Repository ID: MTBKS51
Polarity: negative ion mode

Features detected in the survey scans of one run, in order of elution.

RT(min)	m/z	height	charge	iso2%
9.08	118.935	1.2e1	-	-
9.09	101.937	1.7e1	-	-
9.09	368.979	1.6e1	-	-
9.09	648.011	1.0e1	-	-
9.10	178.982	1.4e1	-	-
9.10	162.985	1.4e1	-	-
9.10	675.026	1.0e1	-	-
9.10	263.861	8.1e0	-	-
9.10	792.907	7.1e0	-	-
9.11	206.974	2.8e1	-	-
9.11	173.878	1.8e1	-	-
9.11	533.085	5.1e0	-	-
9.11	628.002	4.1e0	-	-
9.12	221.156	5.0e1	-	-
9.12	293.177	4.9e1	-	-
9.12	117.931	3.3e1	-	-
9.12	218.870	1.5e1	-	-
9.12	352.860	1.2e1	-	-
9.13	130.896	4.1e0	-	-
9.14	216.867	7.9e0	-	-
9.15	146.940	2.3e1	-	-
9.16	245.822	5.1e0	-	-
9.18	136.895	4.1e0	-	-
9.18	448.160	6.1e0	-	-
9.19	183.019	1.6e1	-	-
9.21	172.875	1.2e1	-	-
9.22	137.013	3.1e1	-	-
9.23	178.980	1.5e1	-	-
9.23	215.873	5.9e0	-	-
9.23	556.015	1.7e1	-	-
9.23	134.991	1.5e1	-	-
9.23	118.931	1.0e1	-	-
9.23	129.937	9.1e0	-	-
9.23	165.909	5.1e0	-	-
9.23	163.907	4.1e0	-	-
9.24	144.926	4.0e1	-	-
9.24	114.941	1.9e1	-	-
9.24	218.873	1.8e1	-	-
9.24	134.987	1.1e1	-	-
9.24	118.994	8.1e0	-	-
9.25	216.872	9.5e0	-	-
9.25	189.927	5.6e0	-	-
9.26	117.935	3.3e1	-	-
9.26	145.932	2.7e1	-	-
9.27	135.902	1.1e1	-	-
9.29	102.949	3.7e1	-	-
9.29	171.938	5.1e0	-	-
9.29	173.937	6.1e0	-	-
9.30	146.944	2.1e1	-	-
9.30	675.030	5.1e0	-	-
9.30	151.927	4.1e0	-	-
9.31	837.961	4.1e0	-	-
9.32	169.873	6.4e0	-	-
9.33	101.944	1.8e1	-	-
9.33	127.930	6.1e0	-	-
9.34	145.936	2.4e1	-	-
9.34	585.024	8.1e0	-	-
9.34	154.947	6.9e0	-	-
9.34	128.935	6.1e0	-	-
9.34	792.958	4.1e0	-	-
9.35	880.852	4.1e0	-	-
9.36	531.096	4.2e1	-	-
9.36	511.085	1.4e1	-	-
9.37	323.902	6.1e0	-	-
9.38	237.112	1.3e1	-	-
9.39	221.158	3.1e1	-	-
9.39	178.984	1.3e1	-	-
9.39	112.993	7.1e0	-	-
9.39	293.180	2.9e1	-	-
9.41	171.873	9.1e0	-	-
9.43	162.987	1.6e1	-	-
9.44	221.161	3.3e1	-	-
9.44	206.975	2.7e1	-	-
9.44	190.933	1.7e1	-	-
9.44	237.109	1.3e1	-	-
9.44	352.862	9.1e0	-	-
9.45	125.932	2.4e1	-	-
9.45	126.935	1.0e1	-	-
9.45	183.012	1.2e1	-	-
9.46	368.977	4.5e1	-	-
9.46	187.849	9.0e0	-	-
9.46	110.950	7.1e0	-	-
9.47	168.991	1.2e1	-	-
9.47	130.893	3.0e0	-	-
9.49	293.175	3.2e1	-	-
9.49	118.998	1.1e1	-	-
9.50	169.885	6.1e0	-	-
9.50	222.163	5.7e0	-	-
9.50	162.982	1.4e1	-	-
9.51	171.871	1.2e1	-	-
9.52	173.876	2.2e1	-	-
9.52	127.939	9.5e0	-	-
9.52	420.793	5.1e0	-	-
9.53	101.943	2.1e1	-	-
9.54	102.951	4.0e1	-	-
9.54	262.871	1.3e1	-	-
9.54	216.866	1.2e1	-	-
9.54	112.986	1.0e1	-	-
9.54	272.788	7.1e0	-	-
9.54	252.831	5.1e0	-	-
9.55	103.922	2.0e1	-	-
9.55	114.939	1.8e1	-	-
9.55	171.931	1.0e1	-	-
9.55	154.945	6.4e0	-	-
9.55	378.796	6.1e0	-	-
9.56	134.901	9.4e0	-	-
9.56	144.925	3.2e1	-	-
9.56	172.870	1.3e1	-	-
9.56	118.992	1.0e1	-	-
9.56	110.939	3.3e0	-	-
9.58	112.990	1.2e1	-	-
9.58	178.982	1.1e1	-	-
9.59	218.872	1.5e1	-	-
9.59	229.802	4.1e0	-	-
9.60	173.870	1.5e1	-	-
9.61	146.943	2.4e1	-	-
9.61	134.895	7.7e0	-	-
9.61	189.939	6.1e0	-	-
9.61	143.988	7.1e0	-	-
9.61	169.871	6.4e0	-	-
9.61	125.872	5.1e0	-	-
9.63	368.982	3.8e1	-	-
9.63	171.875	6.1e0	-	-
9.65	206.977	3.0e1	-	-
9.65	200.871	1.0e1	-	-
9.65	146.890	5.1e0	-	-
9.66	218.992	1.0e1	-	-
9.67	145.932	3.0e1	-	-
9.67	144.923	2.6e1	-	-
9.67	112.983	7.1e0	-	-
9.67	168.990	1.1e1	-	-
9.67	198.877	8.9e0	-	-
9.67	378.799	6.1e0	-	-
9.67	142.948	6.1e0	-	-
9.68	178.981	1.4e1	-	-
9.68	263.862	8.1e0	-	-
9.68	187.979	7.1e0	-	-
9.69	158.942	4.1e0	-	-
9.71	173.876	2.0e1	-	-
9.71	272.794	9.7e0	-	-
9.71	151.922	6.1e0	-	-
9.71	169.880	5.1e0	-	-
9.72	102.948	3.7e1	-	-
9.72	134.990	1.4e1	-	-
9.73	125.931	2.7e1	-	-
9.73	118.935	1.4e1	-	-
9.73	109.942	4.1e0	-	-
9.74	112.987	1.4e1	-	-
9.74	199.858	1.2e1	-	-
9.74	189.863	8.1e0	-	-
9.74	479.709	4.1e0	-	-
9.74	155.887	4.1e0	-	-
9.75	100.935	5.1e1	-	-
9.76	146.942	2.4e1	-	-
9.76	173.871	1.9e1	-	-
9.76	210.950	5.1e0	-	-
9.78	125.930	2.9e1	-	-
9.78	134.900	1.3e1	-	-
9.79	206.974	2.4e1	-	-
9.80	368.983	3.6e1	-	-
9.80	112.987	8.1e0	-	-
9.80	170.876	3.0e0	-	-
9.81	190.924	9.8e0	-	-
9.81	128.933	6.1e0	-	-
9.82	134.991	1.4e1	-	-
9.82	249.194	6.1e0	-	-
9.82	109.941	6.1e0	-	-
9.83	162.989	2.0e1	-	-
9.83	187.855	1.7e1	-	-
9.83	174.877	1.9e1	-	-
9.83	135.907	1.0e1	-	-
9.83	235.935	8.1e0	-	-
9.83	206.916	8.1e0	-	-
9.84	110.955	6.1e0	-	-
9.85	118.929	1.6e1	-	-
9.86	137.011	4.1e1	-	-
9.86	486.289	3.6e0	-	-
9.88	178.982	1.2e1	-	-
9.89	112.992	8.1e0	-	-
9.90	126.932	4.1e0	-	-
9.92	146.939	2.5e1	-	-
9.92	171.873	8.7e0	-	-
9.92	143.993	6.1e0	-	-
9.93	173.930	1.1e1	-	-
9.93	199.854	9.4e0	-	-
9.93	104.927	4.1e0	-	-
9.94	172.872	1.3e1	-	-
9.94	235.926	1.0e1	-	-
9.94	171.936	8.1e0	-	-
9.95	183.014	1.2e1	-	-
9.96	262.860	1.9e1	-	-
9.96	469.781	9.1e0	-	-
9.96	113.931	6.1e0	-	-
9.97	125.932	3.3e1	-	-
9.99	103.922	1.8e1	-	-
9.99	168.998	3.0e0	-	-
10.00	101.946	1.6e1	-	-
10.00	134.896	1.2e1	-	-
10.00	173.871	2.0e1	-	-
10.00	217.860	1.5e1	-	-
10.00	118.995	1.1e1	-	-
10.00	189.932	6.1e0	-	-
10.00	136.895	5.1e0	-	-
10.01	125.929	3.1e1	-	-
10.02	162.989	2.0e1	-	-
10.02	129.934	1.0e1	-	-
10.03	135.905	9.1e0	-	-
10.04	145.935	2.2e1	-	-
10.04	134.988	1.2e1	-	-
10.04	112.988	9.1e0	-	-
10.04	368.990	9.1e0	-	-
10.05	187.983	7.1e0	-	-
10.05	200.854	7.1e0	-	-
10.06	206.976	3.3e1	-	-
10.06	343.801	3.0e0	-	-
10.07	127.935	7.8e0	-	-
10.07	101.958	7.1e0	-	-
10.07	459.180	7.1e0	-	-
10.09	178.986	8.1e0	-	-
10.09	206.926	5.1e0	-	-
10.10	174.881	1.3e1	-	-
10.11	114.938	2.2e1	-	-
10.11	172.867	1.3e1	-	-
10.11	136.900	6.1e0	-	-
10.12	352.863	1.1e1	-	-
10.13	190.930	1.2e1	-	-
10.14	144.925	4.2e1	-	-
10.14	162.981	1.6e1	-	-
10.15	183.014	1.2e1	-	-
10.16	134.901	9.3e0	-	-
10.16	198.873	5.7e0	-	-
10.16	127.873	4.8e0	-	-
10.16	173.874	2.1e1	-	-
10.17	110.947	5.1e0	-	-
10.18	189.868	8.1e0	-	-
10.18	125.876	5.1e0	-	-
10.19	458.790	5.1e0	-	-
10.19	270.883	4.8e0	-	-
10.20	262.861	1.9e1	-	-
10.20	118.994	7.1e0	-	-
10.21	173.879	2.8e1	-	-
10.21	162.987	2.1e1	-	-
10.21	134.990	1.6e1	-	-
10.21	217.865	1.3e1	-	-
10.21	118.998	1.0e1	-	-
10.21	160.915	5.1e0	-	-
10.22	112.984	1.0e1	-	-
10.23	103.921	1.8e1	-	-
10.23	171.871	1.1e1	-	-
10.26	173.874	1.9e1	-	-
10.26	218.871	1.4e1	-	-
10.26	183.014	1.2e1	-	-
10.27	127.938	1.1e1	-	-
10.27	101.946	1.7e1	-	-
10.28	173.933	8.1e0	-	-
10.29	187.982	7.1e0	-	-
10.29	113.929	6.4e0	-	-
10.30	178.980	1.2e1	-	-
10.30	171.936	9.1e0	-	-
10.30	469.773	6.1e0	-	-
10.32	145.932	2.6e1	-	-
10.32	135.912	6.1e0	-	-
10.33	675.342	1.0e1	-	-
10.33	101.940	2.2e1	-	-
10.33	118.996	1.0e1	-	-
10.33	190.930	1.0e1	-	-
10.33	154.945	7.9e0	-	-
10.34	144.926	3.4e1	-	-
10.35	125.928	2.3e1	-	-
10.35	173.939	4.1e0	-	-
10.36	137.011	3.9e1	-	-
10.39	158.882	4.1e0	-	-
10.40	134.896	1.2e1	-	-
10.40	113.928	6.1e0	-	-
10.41	173.875	2.0e1	-	-
10.41	118.926	1.0e1	-	-
10.42	114.940	1.7e1	-	-
10.42	187.979	1.2e1	-	-
10.43	142.942	6.1e0	-	-
10.45	104.929	1.1e1	-	-
10.45	162.894	4.1e0	-	-
10.46	165.904	4.1e0	-	-
10.47	162.989	1.4e1	-	-
10.48	117.933	3.5e1	-	-
10.48	173.934	7.1e0	-	-
10.48	352.861	6.1e0	-	-
10.48	156.888	5.1e0	-	-
10.49	144.922	2.9e1	-	-
10.49	287.783	7.1e0	-	-
10.49	172.870	1.8e1	-	-
10.51	118.928	1.5e1	-	-
10.51	235.925	6.1e0	-	-
10.51	118.017	5.1e0	-	-
10.52	190.930	1.4e1	-	-
10.52	158.945	4.1e0	-	-
10.53	114.935	1.8e1	-	-
10.54	103.924	1.6e1	-	-
10.54	125.878	6.1e0	-	-
10.54	144.927	4.0e1	-	-
10.55	113.935	8.1e0	-	-
10.56	378.786	8.1e0	-	-
10.56	128.932	6.1e0	-	-
10.56	127.870	5.1e0	-	-
10.57	206.974	3.2e1	-	-
10.57	101.931	1.7e1	-	-
10.57	127.933	7.1e0	-	-
10.59	418.986	2.0e1	-	-
10.59	172.866	1.3e1	-	-
10.59	104.927	4.1e0	-	-
10.60	145.930	2.3e1	-	-
10.60	137.011	3.7e1	-	-
10.60	126.936	7.0e0	-	-
10.61	134.988	1.6e1	-	-
10.61	290.792	6.1e0	-	-
10.63	200.864	1.4e1	-	-
10.63	187.860	1.2e1	-	-
10.63	173.936	6.7e0	-	-
10.65	112.989	1.4e1	-	-
10.65	198.862	6.1e0	-	-
10.66	172.868	1.6e1	-	-
10.66	134.898	1.5e1	-	-
10.66	178.983	1.4e1	-	-
10.67	118.997	1.2e1	-	-
10.67	154.946	7.0e0	-	-
10.67	469.755	6.1e0	-	-
10.68	216.861	6.1e0	-	-
10.71	457.785	4.1e0	-	-
10.71	134.996	1.2e1	-	-
10.72	272.797	1.4e1	-	-
10.72	129.938	9.1e0	-	-
10.72	481.741	4.5e0	-	-
10.74	101.937	1.9e1	-	-
10.75	125.930	2.9e1	-	-
10.76	206.972	2.7e1	-	-
10.76	145.932	2.2e1	-	-
10.76	378.789	1.2e1	-	-
10.76	169.882	5.1e0	-	-
10.79	135.904	8.6e0	-	-
10.80	127.942	7.1e0	-	-
10.80	265.156	6.1e0	-	-
10.81	173.876	1.7e1	-	-
10.81	147.891	6.1e0	-	-
10.81	113.929	6.1e0	-	-
10.82	174.872	1.4e1	-	-
10.82	206.912	7.1e0	-	-
10.82	173.881	1.6e1	-	-
10.82	199.852	1.5e1	-	-
10.82	178.980	1.3e1	-	-
10.82	272.793	1.2e1	-	-
10.83	114.937	1.9e1	-	-
10.83	146.939	1.6e1	-	-
10.83	136.903	6.1e0	-	-
10.83	180.971	3.0e0	-	-
10.84	134.896	1.7e1	-	-
10.85	187.855	9.9e0	-	-
10.87	112.991	1.1e1	-	-
10.87	200.862	1.0e1	-	-
10.87	110.949	4.1e0	-	-
10.88	162.987	1.4e1	-	-
10.88	155.861	5.1e0	-	-
10.89	137.012	3.2e1	-	-
10.89	189.865	1.0e1	-	-
10.89	143.989	7.1e0	-	-
10.89	109.944	6.1e0	-	-
10.89	816.484	5.1e0	-	-
10.90	118.929	1.3e1	-	-
10.90	168.991	8.1e0	-	-
10.91	125.931	3.9e1	-	-
10.91	418.970	2.2e1	-	-
10.91	173.871	1.5e1	-	-
10.92	134.990	1.5e1	-	-
10.93	206.973	2.9e1	-	-
10.93	134.899	1.3e1	-	-
10.93	352.862	9.1e0	-	-
10.93	146.942	1.7e1	-	-
10.93	104.930	5.1e0	-	-
10.94	199.856	1.3e1	-	-
10.94	135.904	1.2e1	-	-
10.94	187.857	1.2e1	-	-
10.95	117.931	3.5e1	-	-
10.95	162.985	1.6e1	-	-
10.96	171.874	7.9e0	-	-
10.97	112.988	1.6e1	-	-
10.97	190.933	9.1e0	-	-
10.98	144.925	3.7e1	-	-
10.98	216.852	1.1e1	-	-
10.98	126.931	6.1e0	-	-
10.98	145.929	3.1e1	-	-
10.98	118.934	1.5e1	-	-
10.98	129.939	5.1e0	-	-
10.99	174.873	2.0e1	-	-
11.00	101.939	1.9e1	-	-
11.01	183.014	9.2e0	-	-
11.02	114.940	1.9e1	-	-
11.02	113.928	1.0e1	-	-
11.04	190.929	1.1e1	-	-
11.04	263.870	8.2e0	-	-
11.04	173.938	8.1e0	-	-
11.04	190.922	1.6e1	-	-
11.04	178.986	9.1e0	-	-
